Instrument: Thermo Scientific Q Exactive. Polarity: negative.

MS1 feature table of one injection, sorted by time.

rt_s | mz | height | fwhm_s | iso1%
912 | 792.482 | 3.6e5 | 6 | -
912 | 255.233 | 1.5e5 | 3 | -
912 | 375.178 | 1.4e5 | 5 | -
912 | 129.092 | 1.2e5 | 3 | -
913 | 658.975 | 3.4e5 | 3 | -
913 | 851.526 | 2.2e5 | 3 | -
913 | 122.033 | 8.2e4 | 7 | -
913 | 224.131 | 7.5e4 | 12 | -
913 | 149.055 | 2.0e5 | 6 | -
913 | 140.798 | 2.0e5 | 8 | -
913 | 605.016 | 8.4e4 | 9 | -
913 | 265.075 | 7.9e4 | 3 | -
914 | 933.027 | 3.5e5 | 2 | -
914 | 785.013 | 3.5e5 | 6 | -
914 | 636.043 | 2.3e5 | 6 | -
914 | 140.838 | 1.4e5 | 4 | -
914 | 699.502 | 8.1e4 | 3 | -
914 | 210.007 | 7.7e4 | 7 | -
914 | 446.981 | 7.1e4 | 6 | -
914 | 735.006 | 5.8e4 | 4 | -
914 | 594.989 | 4.5e5 | 7 | -
914 | 82.003 | 2.5e5 | 2 | -
914 | 621.008 | 2.4e5 | 11 | -
914 | 157.011 | 2.0e5 | 25 | -
914 | 714.426 | 2.0e5 | 11 | -
914 | 364.979 | 1.8e5 | 6 | -
914 | 469.707 | 8.1e4 | 15 | -
914 | 715.653 | 8.1e4 | 4 | -
915 | 710.480 | 3.3e5 | 8 | -
915 | 781.003 | 3.2e5 | 5 | -
915 | 140.985 | 2.8e5 | 6 | -
915 | 892.527 | 2.0e5 | 4 | -
915 | 345.220 | 1.4e5 | 16 | -
915 | 141.056 | 1.3e5 | 7 | -
915 | 785.516 | 9.4e4 | 7 | -
915 | 674.538 | 3.7e5 | 6 | -
915 | 592.028 | 3.2e5 | 21 | -
915 | 141.048 | 2.9e5 | 3 | -
915 | 769.524 | 1.9e5 | 3 | -
915 | 222.982 | 9.6e4 | 7 | -
915 | 845.465 | 8.6e4 | 4 | -
916 | 826.015 | 3.3e5 | 4 | -
916 | 915.486 | 3.0e5 | 4 | -
916 | 744.513 | 2.7e5 | 7 | -
916 | 646.018 | 2.7e5 | 6 | -
916 | 810.525 | 2.2e5 | 4 | -
916 | 628.476 | 2.1e5 | 4 | -
916 | 140.009 | 1.6e5 | 4 | -
916 | 919.999 | 1.5e5 | 7 | -
916 | 305.101 | 7.1e4 | 5 | -
917 | 687.020 | 4.3e5 | 5 | -
917 | 659.001 | 4.3e5 | 22 | -
917 | 101.061 | 2.5e5 | 5 | -
917 | 223.059 | 7.0e4 | 7 | -
917 | 860.994 | 3.8e5 | 27 | -
917 | 933.527 | 2.1e5 | 2 | -
917 | 494.995 | 1.9e5 | 3 | -
917 | 105.989 | 8.5e4 | 10 | -
917 | 80.925 | 6.1e4 | 10 | -
918 | 534.493 | 3.4e5 | 6 | -
918 | 822.981 | 3.0e5 | 3 | -
918 | 616.997 | 2.7e5 | 9 | -
918 | 987.012 | 2.4e5 | 8 | -
918 | 908.016 | 2.2e5 | 8 | -
918 | 114.936 | 2.0e5 | 3 | -
918 | 797.496 | 2.0e5 | 3 | -
918 | 961.000 | 1.9e5 | 5 | -
918 | 374.013 | 2.2e5 | 9 | -
918 | 996.988 | 1.9e5 | 3 | -
918 | 967.965 | 1.6e5 | 6 | -
918 | 608.990 | 1.6e5 | 7 | -
918 | 125.993 | 1.5e5 | 4 | -
918 | 224.165 | 1.5e5 | 2 | -
919 | 225.026 | 3.3e5 | 16 | -
919 | 236.065 | 2.2e5 | 4 | -
919 | 97.026 | 7.8e4 | 4 | -
919 | 949.018 | 2.7e5 | 6 | -
919 | 837.996 | 1.9e5 | 4 | -
919 | 669.001 | 1.1e5 | 7 | -
919 | 882.051 | 7.1e4 | 8 | -
919 | 74.024 | 4.7e4 | 4 | -
920 | 537.016 | 4.2e5 | 26 | -
920 | 955.985 | 3.9e5 | 10 | -
920 | 604.515 | 3.9e5 | 6 | -
920 | 905.008 | 3.4e5 | 16 | -
920 | 751.481 | 3.3e5 | 8 | -
920 | 646.018 | 3.1e5 | 3 | -
920 | 82.003 | 2.5e5 | 3 | -
920 | 867.517 | 2.1e5 | 5 | -
920 | 387.784 | 1.9e5 | 23 | -
920 | 673.990 | 1.8e5 | 7 | -
920 | 851.527 | 1.8e5 | 6 | -
920 | 120.016 | 1.8e5 | 4 | -
920 | 388.271 | 1.7e5 | 7 | -
920 | 166.983 | 1.6e5 | 7 | -
920 | 942.996 | 1.6e5 | 5 | -
920 | 798.544 | 8.6e4 | 3 | -
920 | 552.449 | 6.7e4 | 4 | -
920 | 823.006 | 3.8e5 | 15 | -
920 | 792.482 | 3.4e5 | 3 | -
920 | 628.477 | 3.3e5 | 6 | -
921 | 863.005 | 2.8e5 | 5 | -
921 | 676.993 | 1.8e5 | 9 | -
921 | 757.544 | 1.5e5 | 5 | -
921 | 304.968 | 6.9e4 | 6 | -
922 | 304.945 | 7.5e4 | 5 | -
922 | 223.068 | 6.4e4 | 3 | -
922 | 703.512 | 2.2e5 | 4 | -
922 | 810.525 | 2.0e5 | 5 | -
922 | 921.547 | 1.7e5 | 8 | -
923 | 985.508 | 4.0e5 | 11 | -
923 | 744.513 | 2.4e5 | 5 | -
923 | 563.514 | 1.7e5 | 6 | -
923 | 140.009 | 1.6e5 | 6 | -
923 | 636.493 | 8.6e4 | 4 | -
923 | 101.024 | 7.4e4 | 7 | -
923 | 134.047 | 6.6e4 | 4 | -
923 | 933.027 | 4.4e5 | 12 | -
923 | 699.000 | 4.1e5 | 6 | -
923 | 717.017 | 2.7e5 | 12 | -
923 | 217.003 | 1.6e5 | 5 | -
923 | 504.995 | 9.8e4 | 16 | -
923 | 364.978 | 7.1e4 | 4 | -
924 | 550.624 | 4.5e5 | 23 | -
924 | 633.546 | 3.3e5 | 10 | -
924 | 635.991 | 2.8e5 | 3 | -
924 | 158.939 | 2.6e5 | 7 | -
924 | 511.026 | 2.0e5 | 3 | -
924 | 783.025 | 8.4e4 | 16 | -
924 | 456.017 | 8.3e4 | 16 | -
924 | 554.015 | 2.6e5 | 6 | -
924 | 388.274 | 1.9e5 | 18 | -
924 | 292.003 | 1.7e5 | 7 | -
925 | 619.019 | 3.4e5 | 14 | -
925 | 673.027 | 3.2e5 | 7 | -
925 | 867.016 | 2.5e5 | 2 | -
925 | 605.016 | 2.3e5 | 7 | -
925 | 386.939 | 1.0e5 | 21 | -
925 | 699.501 | 1.0e5 | 10 | -
925 | 796.325 | 5.9e4 | 6 | -
926 | 755.993 | 2.7e5 | 7 | -
926 | 715.653 | 2.2e5 | 9 | -
926 | 374.005 | 2.0e5 | 6 | -
926 | 798.545 | 9.1e4 | 7 | -
926 | 563.012 | 4.6e5 | 9 | -
926 | 785.013 | 4.2e5 | 8 | -
926 | 633.538 | 3.8e5 | 9 | -
926 | 280.978 | 3.0e5 | 18 | -
926 | 534.493 | 3.0e5 | 3 | -
926 | 691.186 | 2.5e5 | 24 | -
926 | 715.646 | 2.5e5 | 9 | -
926 | 945.008 | 2.3e5 | 13 | -
926 | 646.519 | 1.8e5 | 5 | -
926 | 962.549 | 1.7e5 | 4 | -
926 | 745.014 | 8.9e4 | 4 | -
926 | 260.998 | 8.4e4 | 3 | -
927 | 308.030 | 4.0e5 | 28 | -
927 | 632.529 | 3.7e5 | 7 | -
927 | 897.496 | 3.7e5 | 37 | -
927 | 701.022 | 3.3e5 | 5 | -
927 | 662.009 | 2.9e5 | 17 | -
927 | 826.015 | 2.7e5 | 4 | -
927 | 714.432 | 2.3e5 | 12 | -
927 | 919.999 | 2.2e5 | 4 | -
927 | 740.503 | 1.7e5 | 3 | -
927 | 113.993 | 1.7e5 | 4 | -
927 | 140.798 | 1.3e5 | 8 | -
927 | 223.058 | 9.7e4 | 37 | -
927 | 85.595 | 8.2e4 | 29 | -
927 | 70.358 | 6.1e4 | 6 | -
927 | 577.547 | 1.0e5 | 26 | -
927 | 97.026 | 9.7e4 | 4 | -
928 | 718.046 | 4.1e5 | 8 | -
928 | 226.027 | 2.7e5 | 4 | -
928 | 880.547 | 2.0e5 | 4 | -
928 | 387.787 | 2.0e5 | 7 | -
928 | 587.475 | 9.4e4 | 7 | -
928 | 744.012 | 4.4e5 | 2 | -
928 | 362.981 | 3.6e5 | 3 | -
928 | 785.515 | 2.2e5 | 9 | -
928 | 728.522 | 2.1e5 | 3 | -
928 | 198.975 | 2.0e5 | 5 | -
928 | 908.017 | 1.9e5 | 5 | -
929 | 867.017 | 3.1e5 | 3 | -
929 | 632.523 | 3.1e5 | 8 | -
929 | 837.996 | 2.9e5 | 3 | -
929 | 526.987 | 1.8e5 | 4 | -
929 | 223.916 | 9.8e4 | 35 | -
929 | 72.072 | 5.9e4 | 9 | -
929 | 741.004 | 4.5e5 | 7 | -
929 | 124.001 | 3.9e5 | 16 | -
929 | 616.997 | 3.4e5 | 3 | -
929 | 155.032 | 2.4e5 | 11 | -
929 | 813.015 | 2.4e5 | 3 | -
929 | 82.003 | 2.0e5 | 4 | -
929 | 97.026 | 1.9e5 | 2 | -
929 | 511.025 | 1.7e5 | 2 | -
930 | 534.493 | 3.9e5 | 4 | -
930 | 956.488 | 1.7e5 | 6 | -
930 | 915.485 | 1.6e5 | 8 | -
930 | 710.980 | 1.5e5 | 5 | -
931 | 955.987 | 3.5e5 | 3 | -
931 | 751.983 | 1.5e5 | 6 | -
931 | 851.527 | 1.4e5 | 7 | -
931 | 86.024 | 1.4e5 | 6 | -
931 | 224.130 | 1.1e5 | 37 | -
931 | 140.008 | 8.3e4 | 4 | -
931 | 731.012 | 3.3e5 | 6 | -
931 | 874.484 | 2.4e5 | 3 | -
931 | 554.489 | 2.0e5 | 4 | -
931 | 754.973 | 1.8e5 | 3 | -
931 | 996.986 | 1.3e5 | 11 | -
931 | 374.013 | 8.4e4 | 7 | -
931 | 721.958 | 7.7e4 | 5 | -
932 | 347.019 | 3.3e5 | 8 | -
932 | 822.981 | 3.2e5 | 6 | -
932 | 860.994 | 3.1e5 | 6 | -
932 | 576.998 | 2.9e5 | 29 | -
932 | 238.994 | 2.8e5 | 8 | -
932 | 628.477 | 2.4e5 | 3 | -
932 | 960.999 | 1.5e5 | 3 | -
932 | 885.963 | 2.6e5 | 3 | -
932 | 792.483 | 2.5e5 | 7 | -
932 | 751.481 | 2.5e5 | 3 | -
932 | 710.480 | 2.1e5 | 3 | -
932 | 672.970 | 1.5e5 | 6 | -
932 | 330.999 | 1.1e5 | 3 | -
933 | 635.990 | 2.4e5 | 4 | 55
933 | 429.022 | 2.3e5 | 4 | -
933 | 740.978 | 2.1e5 | 8 | -
933 | 803.960 | 1.9e5 | 4 | 66
933 | 904.983 | 1.9e5 | 6 | -
933 | 360.989 | 1.7e5 | 9 | -
933 | 129.092 | 1.6e5 | 4 | -
933 | 845.465 | 1.6e5 | 2 | -
933 | 486.005 | 1.1e5 | 6 | -
933 | 658.975 | 3.7e5 | 8 | -
933 | 669.478 | 3.5e5 | 5 | -
933 | 545.971 | 3.5e5 | 6 | -
933 | 224.999 | 1.6e5 | 10 | -
933 | 345.221 | 1.6e5 | 7 | -
933 | 720.948 | 1.3e5 | 3 | -
933 | 343.001 | 1.2e5 | 11 | -
933 | 554.991 | 6.2e4 | 5 | -
933 | 648.472 | 5.1e4 | 6 | -
934 | 141.037 | 4.2e5 | 5 | -
934 | 512.985 | 2.6e5 | 7 | 57
934 | 141.235 | 1.8e5 | 3 | -
934 | 606.969 | 1.7e5 | 6 | -
934 | 140.910 | 1.2e5 | 7 | -
934 | 267.090 | 1.0e5 | 6 | -
934 | 203.032 | 9.7e4 | 15 | -
934 | 546.473 | 5.6e4 | 3 | -
934 | 472.003 | 3.0e5 | 5 | -
934 | 101.061 | 2.7e5 | 14 | -
934 | 329.987 | 2.4e5 | 10 | -
934 | 201.020 | 2.0e5 | 6 | -
934 | 647.971 | 1.9e5 | 3 | -
934 | 576.972 | 1.8e5 | 5 | -
934 | 802.952 | 1.5e5 | 6 | -
934 | 141.196 | 1.4e5 | 3 | -
934 | 884.955 | 1.3e5 | 4 | -
934 | 565.968 | 1.3e5 | 6 | -
934 | 82.003 | 1.3e5 | 4 | -
934 | 263.148 | 1.1e5 | 14 | -
934 | 140.838 | 1.1e5 | 5 | -
934 | 836.976 | 1.0e5 | 3 | -
934 | 554.005 | 1.0e5 | 5 | -
934 | 590.967 | 9.8e4 | 8 | -
934 | 157.994 | 9.6e4 | 4 | -
934 | 140.009 | 8.4e4 | 8 | -
934 | 868.924 | 5.3e4 | 4 | -
934 | 763.461 | 4.9e4 | 3 | -
935 | 197.048 | 2.1e5 | 7 | -
935 | 352.212 | 1.6e5 | 5 | -
935 | 180.931 | 1.3e5 | 12 | -
935 | 494.969 | 1.2e5 | 7 | -
935 | 345.219 | 9.9e4 | 21 | -
935 | 688.973 | 9.6e4 | 5 | -
935 | 463.969 | 9.2e4 | 4 | -
935 | 508.963 | 9.0e4 | 8 | -
935 | 389.291 | 7.8e4 | 4 | -
935 | 786.921 | 4.5e4 | 7 | -
936 | 120.016 | 3.9e5 | 5 | -
936 | 307.997 | 3.9e5 | 12 | -
936 | 236.065 | 2.9e5 | 3 | -
936 | 265.075 | 1.4e5 | 5 | -
936 | 183.013 | 1.2e5 | 5 | -
936 | 104.035 | 1.2e5 | 4 | -
936 | 101.006 | 1.1e5 | 3 | -
936 | 412.991 | 1.1e5 | 5 | -
936 | 141.043 | 7.2e4 | 2 | -
936 | 557.954 | 7.1e4 | 3 | -
936 | 145.995 | 5.3e4 | 2 | -
936 | 141.089 | 5.0e4 | 8 | -
936 | 598.954 | 3.8e5 | 6 | 8
936 | 180.037 | 3.3e5 | 6 | -
936 | 247.984 | 2.4e5 | 11 | -
936 | 114.936 | 2.2e5 | 6 | -
936 | 200.054 | 2.1e5 | 5 | -
936 | 504.970 | 2.0e5 | 5 | -
936 | 227.087 | 1.6e5 | 123 | -
936 | 137.027 | 1.5e5 | 7 | -
936 | 181.087 | 1.3e5 | 9 | -
936 | 123.048 | 1.2e5 | 5 | -
936 | 135.045 | 1.1e5 | 5 | -
936 | 99.037 | 1.1e5 | 9 | -
936 | 158.989 | 1.1e5 | 31 | -
936 | 235.181 | 1.0e5 | 8 | -
936 | 278.986 | 1.0e5 | 14 | -
936 | 638.947 | 9.4e4 | 7 | -
936 | 215.015 | 8.7e4 | 3 | -
936 | 681.960 | 8.7e4 | 5 | -
936 | 704.918 | 7.9e4 | 6 | -
936 | 426.961 | 7.7e4 | 4 | -
936 | 117.001 | 7.1e4 | 7 | -
936 | 330.988 | 6.9e4 | 5 | -
936 | 524.995 | 6.4e4 | 5 | -
936 | 185.154 | 5.9e4 | 3 | -
936 | 428.014 | 5.4e4 | 3 | -
937 | 166.983 | 3.4e5 | 9 | -
937 | 118.051 | 1.7e5 | 72 | -
937 | 185.076 | 1.6e5 | 6 | -
937 | 186.038 | 1.2e5 | 9 | -
937 | 156.998 | 1.0e5 | 8 | -
937 | 82.003 | 9.9e4 | 5 | -
937 | 74.024 | 6.7e4 | 103 | -
937 | 89.043 | 5.5e4 | 3 | -
937 | 471.985 | 5.5e4 | 3 | -
937 | 118.041 | 1.7e5 | 26 | -
937 | 258.986 | 1.2e5 | 15 | -
937 | 227.005 | 9.7e4 | 6 | -
937 | 180.932 | 9.2e4 | 4 | -
937 | 262.877 | 8.3e4 | 5 | -
937 | 113.024 | 6.5e4 | 2 | -
937 | 258.047 | 6.3e4 | 4 | -
937 | 412.966 | 5.9e4 | 3 | -
937 | 130.060 | 5.9e4 | 10 | -
937 | 344.813 | 5.7e4 | 6 | -
937 | 131.044 | 5.4e4 | 6 | -
937 | 235.121 | 5.3e4 | 4 | -
937 | 205.974 | 5.1e4 | 3 | -
937 | 248.996 | 5.0e4 | 5 | -
938 | 116.928 | 3.7e5 | 4 | -
938 | 260.998 | 2.4e5 | 28 | -
938 | 516.951 | 2.1e5 | 10 | -
938 | 369.980 | 9.3e4 | 2 | -
938 | 196.073 | 7.4e4 | 4 | -
938 | 610.935 | 5.2e4 | 3 | -
938 | 83.025 | 3.8e5 | 4 | -
938 | 115.040 | 3.4e5 | 12 | -
938 | 352.945 | 2.1e5 | 17 | -
938 | 98.975 | 9.7e4 | 4 | -
938 | 224.015 | 6.6e4 | 8 | -
938 | 197.993 | 4.5e4 | 5 | -
938 | 346.010 | 4.1e4 | 5 | -
939 | 224.165 | 3.8e5 | 9 | 18
939 | 196.994 | 3.5e5 | 7 | -
939 | 100.010 | 1.8e5 | 19 | -
939 | 147.946 | 1.6e5 | 10 | -
939 | 104.035 | 1.5e5 | 3 | -
939 | 381.009 | 6.8e4 | 11 | -
939 | 93.046 | 6.0e4 | 4 | -
939 | 168.066 | 5.6e4 | 6 | -
939 | 533.985 | 4.9e4 | 3 | -
939 | 137.024 | 4.6e4 | 6 | -
939 | 463.011 | 4.5e4 | 7 | -
939 | 178.983 | 4.4e4 | 3 | -
939 | 320.047 | 4.3e4 | 3 | -
940 | 434.948 | 1.9e5 | 10 | -
940 | 305.195 | 1.4e5 | 5 | -
940 | 283.028 | 7.7e4 | 30 | -
940 | 556.943 | 6.3e4 | 7 | -
940 | 103.956 | 4.5e4 | 6 | -
940 | 135.945 | 4.0e4 | 6 | -
940 | 154.947 | 2.2e5 | 10 | -
940 | 278.000 | 1.9e5 | 5 | -
940 | 313.931 | 1.1e5 | 3 | -
940 | 283.264 | 9.1e4 | 26 | -
940 | 149.024 | 7.2e4 | 9 | -
940 | 262.955 | 6.6e4 | 15 | -
940 | 149.944 | 5.9e4 | 14 | -
940 | 622.915 | 5.8e4 | 9 | -
940 | 180.066 | 4.6e4 | 5 | -
940 | 242.995 | 4.2e4 | 5 | -
941 | 172.957 | 4.5e5 | 9 | -
941 | 235.953 | 2.3e5 | 6 | -
941 | 232.979 | 9.3e4 | 5 | -
941 | 162.939 | 6.3e4 | 5 | -
941 | 355.978 | 5.2e4 | 3 | -
941 | 248.985 | 4.8e4 | 3 | -
941 | 158.126 | 4.2e4 | 11 | -
941 | 101.981 | 3.1e5 | 3 | -
941 | 147.962 | 7.1e4 | 5 | -
941 | 293.999 | 6.1e4 | 7 | -
941 | 313.171 | 4.9e4 | 17 | -
942 | 117.928 | 1.5e5 | 3 | -
942 | 99.038 | 6.6e4 | 13 | -
942 | 474.940 | 4.5e4 | 7 | -
942 | 104.035 | 1.4e5 | 68 | -
